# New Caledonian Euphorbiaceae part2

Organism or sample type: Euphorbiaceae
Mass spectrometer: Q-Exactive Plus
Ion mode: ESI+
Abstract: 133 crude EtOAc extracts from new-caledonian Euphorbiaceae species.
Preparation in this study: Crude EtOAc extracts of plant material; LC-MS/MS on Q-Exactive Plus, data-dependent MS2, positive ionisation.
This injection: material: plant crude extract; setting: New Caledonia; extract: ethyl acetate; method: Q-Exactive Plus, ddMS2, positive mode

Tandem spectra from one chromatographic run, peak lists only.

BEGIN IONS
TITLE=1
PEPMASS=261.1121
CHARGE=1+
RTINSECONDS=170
55.0184 8
159.0808 5
159.1160 6
169.1005 6
173.0964 11
187.0760 13
187.1110 14
192.9625 34
197.0963 39
201.0540 8
201.0911 45
209.1002 5
214.0980 9
215.0703 12
215.1063 60
225.0912 26
243.1015 100
244.1053 12
END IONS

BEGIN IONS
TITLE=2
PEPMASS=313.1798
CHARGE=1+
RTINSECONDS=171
95.0859 15
111.0807 29
121.1014 13
147.0807 12
159.0802 12
173.0960 13
185.0959 13
197.0961 15
199.1113 26
203.1064 33
209.0959 27
211.1112 100
212.1162 12
227.1062 38
267.1733 13
277.1564 17
295.1692 14
313.1791 19
END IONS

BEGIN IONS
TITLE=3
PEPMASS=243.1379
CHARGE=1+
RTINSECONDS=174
84.9601 7
159.0801 6
171.0802 5
173.0960 27
174.0999 3
187.1113 19
197.0958 23
198.0999 3
199.1118 5
200.0824 3
201.0910 4
201.1275 7
210.1049 5
215.1064 79
215.1413 4
216.1099 9
225.1262 6
243.1377 100
END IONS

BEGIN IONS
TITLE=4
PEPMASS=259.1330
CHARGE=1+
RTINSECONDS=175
171.0804 6
173.0961 6
185.0960 11
187.1115 9
197.0961 9
198.1039 18
199.1113 9
212.0827 6
213.0917 12
213.1271 36
214.0985 9
215.1064 18
223.1116 21
226.0987 69
227.1020 7
241.1221 100
242.1253 10
259.1328 6
END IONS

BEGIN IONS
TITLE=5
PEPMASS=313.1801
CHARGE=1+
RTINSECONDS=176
57.0706 22
95.0859 30
109.1013 31
111.0807 22
121.1013 29
173.0593 42
187.0754 21
197.0964 42
199.1111 33
209.0964 31
211.1113 58
213.1270 19
227.1064 57
253.1590 20
267.1740 47
277.1583 26
295.1691 53
313.1790 100
END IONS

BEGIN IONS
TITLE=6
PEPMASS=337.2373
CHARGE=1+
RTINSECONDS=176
55.0549 12
69.0705 11
81.0704 16
83.0859 12
93.0703 26
105.0702 13
107.0859 39
109.1015 21
111.0440 10
111.0807 38
121.1014 19
125.0962 21
133.1013 24
135.0804 15
145.1006 12
153.0909 100
175.1115 10
255.1583 13
END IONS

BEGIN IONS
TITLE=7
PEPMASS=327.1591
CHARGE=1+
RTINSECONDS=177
95.0856 7
121.1013 38
147.0805 13
171.0803 6
173.0960 7
175.0752 84
185.0960 38
189.0908 100
190.0942 7
199.1115 30
213.0904 12
215.1061 12
227.1068 7
241.1584 35
267.1365 6
281.1529 6
299.1635 12
327.1586 51
END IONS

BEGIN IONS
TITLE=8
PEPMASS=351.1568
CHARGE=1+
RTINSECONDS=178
62.0191 1
77.9931 1
79.0216 1
263.9394 1
265.0823 1
273.9258 2
286.2807 1
336.1328 20
337.1343 1
351.1563 100
END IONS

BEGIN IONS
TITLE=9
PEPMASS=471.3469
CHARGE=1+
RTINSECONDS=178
81.0704 63
95.0858 100
105.0701 41
107.0857 58
109.1014 63
119.0855 63
121.1013 62
133.1012 63
135.1168 56
145.1012 50
147.1167 60
149.1322 42
159.1167 51
161.1324 64
173.1324 58
175.1480 61
187.1478 52
199.1479 48
END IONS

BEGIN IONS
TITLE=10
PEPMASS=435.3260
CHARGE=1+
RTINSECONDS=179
81.0704 34
93.0702 38
95.0859 47
105.0702 44
107.0856 47
109.1016 33
119.0855 45
133.1011 52
145.1009 48
147.1167 42
159.1168 56
173.1324 53
185.1323 37
187.1477 45
199.1478 45
213.1635 34
417.3154 100
435.3252 78
END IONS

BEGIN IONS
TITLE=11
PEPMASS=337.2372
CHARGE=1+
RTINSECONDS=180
81.0703 10
83.0860 8
93.0702 22
95.0858 10
105.0701 11
107.0858 32
109.1014 17
111.0443 8
111.0806 29
121.1013 18
125.0962 17
133.1012 22
135.0804 13
147.1169 10
153.0909 100
159.1168 8
175.1115 9
255.1586 16
END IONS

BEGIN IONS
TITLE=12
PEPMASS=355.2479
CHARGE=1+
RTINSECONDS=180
55.0549 40
81.0704 43
83.0860 60
93.0703 49
105.0702 50
107.0859 58
109.1015 50
111.0805 44
121.1013 67
131.0856 58
133.1011 63
145.1011 59
147.1167 78
153.0910 75
159.1167 47
173.1324 100
189.1270 49
255.1581 49
END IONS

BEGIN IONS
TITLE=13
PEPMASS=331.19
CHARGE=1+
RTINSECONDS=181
95.0860 1
121.1013 1
161.0960 3
163.0754 1
173.0957 1
177.0546 3
177.0907 2
201.0912 1
217.0858 1
227.1062 2
243.1009 2
244.1050 2
245.0802 1
271.1702 1
289.1796 5
313.1794 11
314.1836 2
331.1900 100
END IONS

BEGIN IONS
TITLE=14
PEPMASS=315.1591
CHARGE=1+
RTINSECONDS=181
111.0806 38
185.0597 19
185.0959 18
187.0752 14
201.0907 19
203.0701 48
205.0857 39
217.0857 100
219.1011 15
227.1067 11
229.0858 74
230.0903 11
237.1268 25
243.1013 42
255.1370 19
269.1534 11
279.1377 23
297.1485 26
END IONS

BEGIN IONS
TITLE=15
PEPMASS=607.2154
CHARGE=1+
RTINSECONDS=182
114.0916 3
176.0438 3
189.0524 2
201.0525 2
363.1200 10
364.1209 6
367.1127 3
379.1147 15
381.1309 10
382.1373 26
383.1449 9
394.1375 35
395.1423 5
397.1249 45
398.1278 3
411.1403 13
412.1489 100
413.1523 16
END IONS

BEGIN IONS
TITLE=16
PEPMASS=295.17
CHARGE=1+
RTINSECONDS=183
195.0799 22
197.0961 42
209.0960 50
210.1035 33
211.1116 63
223.1116 36
224.1186 18
225.1268 21
234.9877 48
235.1109 23
237.1270 29
239.1067 19
239.1427 100
251.1422 27
253.1221 19
262.1346 30
277.1582 45
295.1690 53
END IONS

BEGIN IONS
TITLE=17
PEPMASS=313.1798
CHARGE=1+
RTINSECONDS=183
69.0703 10
95.0859 13
185.0959 11
187.0751 24
189.0906 9
197.0961 12
199.1114 18
201.0905 19
209.0955 9
211.1114 24
225.1268 13
227.0720 19
227.1062 100
228.1099 10
267.1734 10
277.1596 9
295.1689 18
313.1788 34
END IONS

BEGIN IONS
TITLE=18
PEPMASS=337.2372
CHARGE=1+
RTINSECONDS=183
55.0547 9
81.0704 10
83.0860 11
93.0702 19
95.0856 12
105.0702 12
107.0857 28
109.1014 16
111.0806 25
119.0857 9
121.1012 20
125.0961 19
133.1012 21
135.0803 15
153.0909 100
169.1217 10
175.1114 10
255.1585 13
END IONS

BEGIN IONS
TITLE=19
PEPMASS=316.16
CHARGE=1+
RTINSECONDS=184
55.0549 7
69.0704 1
83.0860 5
95.0857 1
135.0802 2
163.0751 12
164.0786 1
177.0910 3
189.0907 2
201.0910 7
202.0949 1
203.1063 2
213.0909 2
215.1068 3
229.0858 100
230.0891 27
231.0941 1
297.1479 2
END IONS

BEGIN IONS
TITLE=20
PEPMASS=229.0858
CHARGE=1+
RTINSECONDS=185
109.1013 1
144.9468 1
145.1010 3
155.0853 2
158.0732 3
159.0804 1
170.0727 1
173.0961 5
183.0804 1
187.0747 1
201.0909 14
201.1268 1
202.0948 1
211.0754 5
227.0699 3
229.0858 100
END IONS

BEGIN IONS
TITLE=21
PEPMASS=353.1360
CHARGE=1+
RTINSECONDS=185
67.9498 2
69.0705 2
99.0658 2
107.0858 3
185.2271 2
271.1539 3
353.1349 100
END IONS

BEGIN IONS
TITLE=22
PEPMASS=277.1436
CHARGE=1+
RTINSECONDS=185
83.0497 71
85.0651 65
95.0494 59
97.0651 34
111.0807 98
119.0493 39
121.1014 32
151.0754 33
153.0911 37
173.0960 34
177.0912 43
179.0702 60
181.0857 34
189.1276 48
199.1115 40
217.1223 56
259.1321 100
277.1451 45
END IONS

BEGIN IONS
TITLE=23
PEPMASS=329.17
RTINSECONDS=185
147.0805 16
185.0957 13
197.0957 15
198.1037 23
199.1119 35
211.1120 32
213.0909 92
223.1122 21
225.0910 14
227.1071 18
239.1432 18
243.1013 100
250.1348 24
251.1431 16
265.1583 61
283.1694 16
311.1636 52
329.1741 68
END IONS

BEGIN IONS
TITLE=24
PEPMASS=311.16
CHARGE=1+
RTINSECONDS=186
197.0959 28
199.1119 11
209.0952 14
211.1111 32
213.0910 64
213.1267 11
223.1121 30
224.1180 12
225.0907 10
225.1276 26
236.1186 10
237.1265 12
250.1349 29
251.1422 26
265.1583 100
266.1622 16
293.1537 11
311.1637 36
END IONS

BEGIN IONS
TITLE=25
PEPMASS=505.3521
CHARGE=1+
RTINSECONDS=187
63.9374 35
63.9412 35
69.0704 100
81.0704 41
93.0704 52
95.0858 42
99.0443 63
107.0857 99
109.1015 43
119.0857 90
121.1011 76
133.1012 72
135.1166 43
147.1167 51
161.1329 38
173.1323 45
175.1480 66
187.1478 42
END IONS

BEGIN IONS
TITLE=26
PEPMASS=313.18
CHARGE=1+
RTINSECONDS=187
95.0858 11
99.0808 12
197.0960 20
199.1118 12
209.0958 62
211.1115 100
212.1151 11
223.1116 11
225.1270 14
227.1064 33
235.1118 10
237.1262 12
251.1422 17
253.1585 29
267.1740 20
277.1589 23
295.1687 12
313.1790 27
END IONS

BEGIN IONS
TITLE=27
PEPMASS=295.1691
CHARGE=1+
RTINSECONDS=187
107.0859 8
197.0958 15
199.1114 7
209.0958 100
210.0998 10
211.1115 56
223.1107 8
225.1265 10
234.9881 16
235.1116 10
237.1271 11
239.1066 16
251.1427 8
253.1218 15
253.1581 13
262.1342 10
277.1587 20
295.1689 22
END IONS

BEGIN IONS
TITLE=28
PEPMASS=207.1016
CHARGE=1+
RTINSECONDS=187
105.0703 2
115.9641 2
146.0724 2
161.0959 33
162.0993 3
174.0674 2
174.9849 2
179.0701 1
184.9690 8
189.0908 100
190.0942 8
207.1013 20
END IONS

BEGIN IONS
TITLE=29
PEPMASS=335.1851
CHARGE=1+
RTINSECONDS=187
55.0548 5
69.0705 7
81.0703 9
93.0702 53
95.0859 6
97.1015 8
107.0858 71
109.1014 15
111.0805 24
121.1012 60
123.1167 8
145.1016 6
147.1172 7
149.0959 8
149.1323 100
150.1360 7
317.1742 8
335.1856 46
END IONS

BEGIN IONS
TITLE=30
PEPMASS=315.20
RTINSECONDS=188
187.1117 6
199.1116 7
211.1134 2
212.1159 2
213.0909 100
213.1264 6
214.0944 10
215.1429 3
225.1272 4
229.0858 5
239.1056 2
241.1223 4
255.1384 2
279.1392 2
279.1690 2
297.1484 22
297.1829 2
298.1520 3
END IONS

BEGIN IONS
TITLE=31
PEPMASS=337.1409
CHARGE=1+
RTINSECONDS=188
81.0703 4
83.0860 2
95.0857 3
107.0860 5
109.1015 5
119.0864 3
131.0849 3
133.1015 3
135.0440 3
145.1016 4
152.9664 2
153.0911 5
157.1012 4
159.1169 6
171.1154 4
173.1316 3
225.8859 4
337.1406 100
END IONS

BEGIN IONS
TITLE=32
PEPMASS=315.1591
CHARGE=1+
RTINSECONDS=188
187.1116 7
199.1116 8
211.1115 2
213.0908 100
213.1266 9
214.0942 10
215.1427 3
225.1268 4
229.0859 3
237.1275 2
239.1067 2
241.1225 3
255.1364 3
279.1408 2
279.1707 2
297.1484 21
297.1830 2
298.1525 3
END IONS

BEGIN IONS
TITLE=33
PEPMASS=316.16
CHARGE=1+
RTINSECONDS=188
147.0801 3
185.1324 3
187.1119 8
199.1120 12
211.1115 3
213.0909 100
213.1238 13
214.0943 28
215.1422 4
225.1267 7
229.0855 4
229.1586 4
239.1790 3
241.1213 5
297.1491 19
297.1837 3
298.1522 7
299.2003 12
END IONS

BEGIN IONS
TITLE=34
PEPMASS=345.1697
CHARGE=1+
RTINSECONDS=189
114.0914 8
169.1014 15
197.0958 63
199.1116 17
201.0915 15
213.0909 84
215.1068 20
225.0908 66
225.1625 14
239.1068 26
239.1431 14
243.1005 18
259.0975 13
263.1435 15
281.1528 24
309.1477 43
327.1594 27
345.1691 100
END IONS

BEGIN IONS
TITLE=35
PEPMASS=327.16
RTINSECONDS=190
67.0548 5
95.0859 16
114.0914 27
197.0960 100
198.0996 13
211.1117 5
221.0965 8
225.0906 87
226.0978 27
239.1067 37
249.0917 9
255.1012 6
267.1009 12
267.1366 13
281.1538 13
309.1480 89
310.1521 15
327.1582 50
END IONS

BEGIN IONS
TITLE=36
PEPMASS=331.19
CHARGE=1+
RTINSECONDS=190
95.0859 8
109.1014 8
163.0753 17
176.0832 20
177.0908 100
178.0960 29
189.0909 9
199.1115 11
201.0909 36
202.0949 11
204.0778 86
205.0814 24
215.1062 10
227.1061 22
230.0924 10
248.1026 16
284.1724 10
331.1851 13
END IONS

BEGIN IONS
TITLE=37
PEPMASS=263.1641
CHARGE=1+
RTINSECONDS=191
95.0494 39
97.0651 32
111.0806 99
119.0855 25
145.1010 30
147.0801 26
149.0960 48
157.1008 26
161.0961 36
171.1165 36
173.0962 25
175.1113 27
189.1273 29
201.1271 33
203.1068 28
203.1428 29
217.1582 61
245.1532 100
END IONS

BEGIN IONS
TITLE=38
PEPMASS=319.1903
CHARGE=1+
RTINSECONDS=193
63.9395 6
63.9433 12
69.0702 2
95.0860 4
185.0966 4
187.1115 2
199.1114 39
200.1145 4
201.0908 2
213.1272 7
227.1429 4
241.1588 2
255.1738 22
265.1578 12
283.1685 39
284.1718 4
301.1794 100
302.1833 9
END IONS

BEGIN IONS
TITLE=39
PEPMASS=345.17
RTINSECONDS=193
201.0913 4
211.1114 4
213.0910 4
225.0910 4
227.1070 5
229.0858 100
229.1224 3
230.0891 9
239.1066 3
257.1164 4
263.1436 6
266.1294 4
273.1111 4
281.1536 19
291.1385 4
299.1633 5
327.1590 14
345.1687 4
END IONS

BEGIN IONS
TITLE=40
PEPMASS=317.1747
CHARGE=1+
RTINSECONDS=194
63.9685 17
69.0705 11
95.0859 11
109.1014 8
147.0806 8
161.0961 27
187.0752 9
187.1114 9
203.0702 100
205.0858 48
213.0909 7
215.1077 8
225.0908 35
263.1448 7
266.1299 20
281.1535 38
299.1637 20
299.1997 7
END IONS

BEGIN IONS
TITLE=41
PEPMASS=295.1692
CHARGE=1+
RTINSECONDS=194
64.0510 34
95.0860 26
173.0963 48
197.0956 23
209.0963 21
211.1120 43
213.0911 55
225.0914 31
225.1275 18
234.1032 23
234.9883 39
235.1114 57
247.1121 31
248.1191 61
249.1264 20
262.1352 99
277.1586 100
295.1690 47
END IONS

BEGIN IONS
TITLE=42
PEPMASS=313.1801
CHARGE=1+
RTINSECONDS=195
95.0857 30
197.0961 22
201.0911 22
211.1116 76
213.0911 93
214.0946 21
225.0903 29
227.1065 43
228.1097 45
235.1113 25
247.1114 26
248.1185 34
249.1259 22
251.1421 23
262.1347 89
277.1583 100
295.1689 27
313.1790 33
END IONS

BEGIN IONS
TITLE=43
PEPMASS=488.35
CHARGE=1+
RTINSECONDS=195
69.0705 72
81.0703 43
83.0860 58
93.0702 37
95.0859 73
97.1016 100
107.0858 87
109.1014 67
119.0858 65
121.1015 76
123.1169 39
133.1011 59
135.1167 42
145.1010 45
147.1171 44
159.1168 59
161.1326 39
173.1327 58
END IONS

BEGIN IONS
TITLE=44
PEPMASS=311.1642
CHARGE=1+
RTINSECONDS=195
97.0652 8
98.0968 16
185.0960 9
197.0961 12
199.1116 21
209.0960 29
211.1117 10
213.0910 17
223.1114 15
225.0912 12
227.1065 100
228.1101 12
250.1353 11
251.1427 19
265.1583 18
283.1688 10
293.1532 11
311.1639 62
END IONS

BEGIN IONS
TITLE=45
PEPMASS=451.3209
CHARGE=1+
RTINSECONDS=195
69.0704 65
83.0860 62
95.0857 67
107.0860 73
109.1015 58
119.0857 80
121.1012 61
133.1013 75
145.1013 56
147.1166 67
157.1010 59
159.1169 82
161.1326 54
171.1168 55
173.1324 76
175.1120 55
185.1319 85
451.3221 100
END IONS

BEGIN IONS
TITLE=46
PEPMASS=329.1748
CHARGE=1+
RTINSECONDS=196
55.0549 13
69.0704 15
83.0860 27
147.0805 29
185.0962 13
189.0908 20
199.1116 12
209.0959 24
213.0910 16
214.0985 12
227.1064 100
239.1064 14
241.1222 12
265.1576 17
283.1684 13
293.1538 13
311.1639 46
329.1736 14
END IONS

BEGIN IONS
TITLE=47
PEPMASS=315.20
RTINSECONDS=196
159.0803 7
163.0751 5
199.1116 13
205.0856 4
211.1116 100
212.1151 14
213.1272 17
223.1110 4
225.1275 17
227.1060 5
227.1420 4
237.1265 6
239.1413 5
243.1016 11
264.1505 6
279.1737 30
297.1842 49
298.1876 6
END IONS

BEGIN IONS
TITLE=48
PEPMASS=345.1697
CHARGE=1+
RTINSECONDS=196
197.0957 12
201.0906 16
205.0858 23
211.1117 22
213.0909 14
217.0858 17
225.0908 28
229.0860 20
239.1066 18
247.0958 14
248.1201 10
253.1583 24
257.1169 14
263.1426 21
266.1300 16
281.1532 100
309.1486 9
327.1584 11
END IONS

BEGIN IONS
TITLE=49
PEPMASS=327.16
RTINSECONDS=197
64.0321 3
201.0904 2
213.0908 3
225.0909 8
229.0858 4
239.1064 5
243.1013 100
244.1046 10
255.1022 2
263.1425 3
265.1213 2
266.1297 18
267.1369 15
281.1527 6
291.1373 11
309.1482 48
310.1515 6
327.1588 26
END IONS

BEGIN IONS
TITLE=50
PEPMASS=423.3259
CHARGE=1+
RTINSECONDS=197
81.0703 63
93.0702 52
95.0859 82
105.0701 53
107.0858 99
109.1014 83
119.0857 92
121.1013 100
133.1012 98
135.1167 79
145.1011 89
147.1167 86
159.1167 68
161.1324 77
171.1166 58
173.1322 68
187.1480 72
213.1636 44
END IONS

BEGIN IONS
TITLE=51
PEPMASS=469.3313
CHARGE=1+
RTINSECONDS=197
95.0859 39
107.0858 37
109.1014 29
119.0857 40
121.1012 38
133.1012 56
135.1168 39
145.1011 36
147.1168 69
149.1325 35
159.1167 45
161.1324 61
173.1324 51
175.1481 34
187.1481 40
189.1637 30
201.1637 100
202.1670 31
END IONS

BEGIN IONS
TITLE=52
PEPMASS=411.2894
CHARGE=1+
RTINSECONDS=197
95.0859 35
107.0858 50
109.1015 46
119.0858 50
121.1013 61
133.1012 66
135.1169 49
145.1008 44
147.1168 92
159.1168 53
161.1325 60
171.1167 43
173.1324 65
175.1482 33
187.1481 43
213.1637 34
365.2838 100
393.2790 32
END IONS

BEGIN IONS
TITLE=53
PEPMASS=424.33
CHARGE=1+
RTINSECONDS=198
81.0704 52
93.0703 45
95.0859 74
105.0702 41
107.0859 88
109.1015 76
119.0858 87
121.1014 87
131.0857 42
133.1013 100
135.1169 71
145.1012 81
147.1168 74
159.1168 60
161.1326 68
173.1326 61
175.1482 45
187.1482 59
END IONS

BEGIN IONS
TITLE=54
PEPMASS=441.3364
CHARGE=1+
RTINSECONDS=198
81.0704 60
93.0703 37
95.0859 100
105.0703 39
107.0857 66
109.1015 56
119.0858 58
121.1014 59
133.1012 46
135.1169 51
145.1013 34
147.1168 57
149.1325 49
161.1324 55
163.1481 35
173.1325 42
187.1481 48
189.1637 68
END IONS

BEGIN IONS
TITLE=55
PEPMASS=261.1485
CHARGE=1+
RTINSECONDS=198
69.0705 28
93.0704 20
95.0496 30
97.0652 35
105.0702 25
119.0858 28
123.0806 22
139.0755 21
147.0805 48
161.0962 20
165.0911 100
173.0961 32
187.1118 36
201.1275 27
215.1069 34
215.1428 32
243.1379 88
261.1497 38
END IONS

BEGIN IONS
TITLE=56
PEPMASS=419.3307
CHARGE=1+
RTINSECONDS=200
81.0704 30
95.0859 41
107.0859 35
109.1014 37
119.0858 36
121.1014 31
133.1012 40
145.1011 31
147.1170 31
159.1169 35
161.1323 31
171.1169 35
173.1325 38
185.1325 34
187.1481 31
199.1482 30
201.1638 29
419.3308 100
END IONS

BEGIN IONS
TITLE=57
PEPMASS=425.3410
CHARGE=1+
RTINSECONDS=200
81.0704 75
93.0703 31
95.0860 100
107.0859 59
109.1014 61
119.0858 42
121.1014 70
133.1013 45
135.1169 58
145.1012 30
147.1168 46
149.1325 49
159.1168 28
161.1325 39
163.1482 34
173.1328 31
175.1480 32
187.1481 33
END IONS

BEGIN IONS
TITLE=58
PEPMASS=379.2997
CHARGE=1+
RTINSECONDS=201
81.0704 36
95.0859 65
107.0859 54
109.1016 47
119.0855 53
121.1012 54
133.1012 82
135.1169 59
145.1012 48
147.1167 56
149.1326 36
159.1171 55
161.1327 46
173.1325 57
185.1325 34
187.1481 55
361.2887 36
379.2993 100
END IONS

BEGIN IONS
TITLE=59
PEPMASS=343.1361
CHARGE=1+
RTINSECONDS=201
109.1014 1
217.0860 2
227.1067 1
244.0550 23
245.0595 3
257.0627 33
258.0661 3
269.0617 2
282.0715 2
283.0763 1
310.1024 3
325.1247 3
328.1116 1
343.1361 100
END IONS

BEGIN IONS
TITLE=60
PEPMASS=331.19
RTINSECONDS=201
107.0858 23
109.1012 41
125.0964 24
163.0750 41
177.0908 33
187.0759 40
189.0913 49
199.1120 37
201.0909 35
212.0834 21
215.1066 38
227.1066 86
231.0998 22
232.1053 29
251.1420 20
295.1690 100
313.1771 23
331.1876 55
END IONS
